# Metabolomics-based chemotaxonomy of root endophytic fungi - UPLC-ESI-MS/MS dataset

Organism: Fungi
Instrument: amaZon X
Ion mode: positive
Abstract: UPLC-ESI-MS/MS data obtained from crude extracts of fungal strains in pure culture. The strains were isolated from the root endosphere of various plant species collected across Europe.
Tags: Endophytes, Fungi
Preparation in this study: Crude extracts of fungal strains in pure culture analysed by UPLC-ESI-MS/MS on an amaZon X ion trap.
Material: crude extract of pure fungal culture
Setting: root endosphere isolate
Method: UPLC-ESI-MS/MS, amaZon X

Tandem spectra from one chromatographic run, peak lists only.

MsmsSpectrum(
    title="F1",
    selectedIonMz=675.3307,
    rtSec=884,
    mzs=[375.101, 319.090, 377.111, 321.092, 515.271, 501.298, 391.019, 376.127, 503.253, 389.051, 419.012, 489.176, 320.088, 502.212, 531.206, 670.407, 335.066, 417.032],
    intensities=[100, 80, 62, 53, 46, 26, 21, 19, 18, 18, 15, 15, 14, 13, 11, 11, 11, 11]
)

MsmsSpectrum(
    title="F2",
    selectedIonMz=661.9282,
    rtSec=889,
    mzs=[489.206, 405.055, 490.193, 406.069, 491.229, 467.336],
    intensities=[100, 44, 28, 8, 4, 2]
)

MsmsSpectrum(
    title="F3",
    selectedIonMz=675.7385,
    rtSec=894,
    mzs=[541.246, 419.029, 489.272, 375.064, 542.289, 319.059, 284.944, 408.152, 263.803, 419.949, 403.067, 503.230, 504.117, 657.398, 321.306, 242.865, 658.281, 391.010],
    intensities=[100, 62, 34, 26, 23, 22, 20, 13, 13, 11, 9, 8, 8, 8, 8, 6, 6, 6]
)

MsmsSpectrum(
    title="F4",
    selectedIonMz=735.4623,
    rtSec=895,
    mzs=[654.318, 653.329, 655.341, 561.313, 533.679, 534.133, 443.147, 533.145, 519.273, 635.098, 291.102, 653.785, 676.534, 518.491, 656.278, 675.258, 634.649],
    intensities=[100, 98, 36, 10, 6, 5, 5, 4, 3, 3, 3, 3, 3, 3, 3, 2, 2]
)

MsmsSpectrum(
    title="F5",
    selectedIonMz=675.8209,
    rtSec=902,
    mzs=[541.219, 419.015, 319.071, 489.210, 377.022, 639.431, 336.981, 542.208, 375.166, 517.237, 376.093, 417.022, 505.298, 503.399, 519.088, 320.073, 393.068, 655.430],
    intensities=[100, 79, 68, 47, 29, 29, 26, 22, 22, 19, 18, 16, 16, 15, 15, 14, 14, 14]
)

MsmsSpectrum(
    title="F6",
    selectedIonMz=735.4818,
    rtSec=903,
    mzs=[654.352, 653.335, 533.330, 691.397, 534.247, 636.294, 561.316, 655.139, 454.155, 733.523, 545.285, 423.969, 574.334, 533.938, 236.155, 697.959, 452.208, 629.272],
    intensities=[100, 18, 12, 10, 9, 9, 8, 8, 8, 8, 7, 7, 7, 6, 6, 6, 6, 5]
)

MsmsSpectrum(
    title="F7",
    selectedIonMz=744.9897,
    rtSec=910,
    mzs=[663.372, 664.404, 665.353, 607.373, 608.356, 607.028, 741.616, 610.241],
    intensities=[100, 55, 14, 13, 5, 3, 2, 2]
)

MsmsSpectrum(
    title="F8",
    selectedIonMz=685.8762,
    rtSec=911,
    mzs=[515.278, 604.272, 385.273, 399.048, 558.209, 397.209, 648.772, 270.928, 430.886, 640.329, 649.385, 525.209, 533.245, 429.089, 513.177, 314.959, 683.374, 684.241],
    intensities=[100, 49, 48, 47, 38, 37, 36, 36, 31, 31, 28, 26, 24, 24, 23, 22, 22, 18]
)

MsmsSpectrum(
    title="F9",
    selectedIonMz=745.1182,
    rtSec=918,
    mzs=[663.373, 664.354, 607.302, 665.373, 741.420, 571.382, 675.324, 658.178, 601.335, 629.509, 608.188, 659.616, 309.007, 447.116, 489.960, 517.178, 570.272, 551.272],
    intensities=[100, 50, 13, 9, 5, 4, 4, 4, 4, 4, 3, 3, 3, 3, 3, 3, 2, 2]
)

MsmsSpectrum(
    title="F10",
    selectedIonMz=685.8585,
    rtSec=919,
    mzs=[683.439, 597.254, 611.341, 667.332, 585.332, 529.178, 598.116, 513.126, 402.015, 472.366, 665.408, 400.994, 314.929, 643.428, 556.375, 386.156, 654.647, 271.991],
    intensities=[100, 40, 39, 39, 38, 33, 31, 31, 29, 25, 25, 23, 21, 21, 21, 20, 20, 20]
)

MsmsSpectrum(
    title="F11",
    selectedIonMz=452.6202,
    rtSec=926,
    mzs=[312.248, 313.285, 310.234, 172.093, 184.141, 238.958, 435.122, 406.804, 390.709, 244.116, 172.866],
    intensities=[100, 29, 11, 8, 6, 4, 3, 3, 2, 2, 2]
)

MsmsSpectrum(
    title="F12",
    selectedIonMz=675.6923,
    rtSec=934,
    mzs=[517.268, 503.180, 504.174, 391.009, 392.036, 637.336, 601.617, 602.447, 518.187, 505.240, 333.010, 593.277, 377.151, 339.113, 461.089, 656.501, 420.054, 529.170],
    intensities=[100, 82, 51, 46, 30, 26, 24, 21, 21, 20, 20, 19, 18, 16, 14, 14, 13, 12]
)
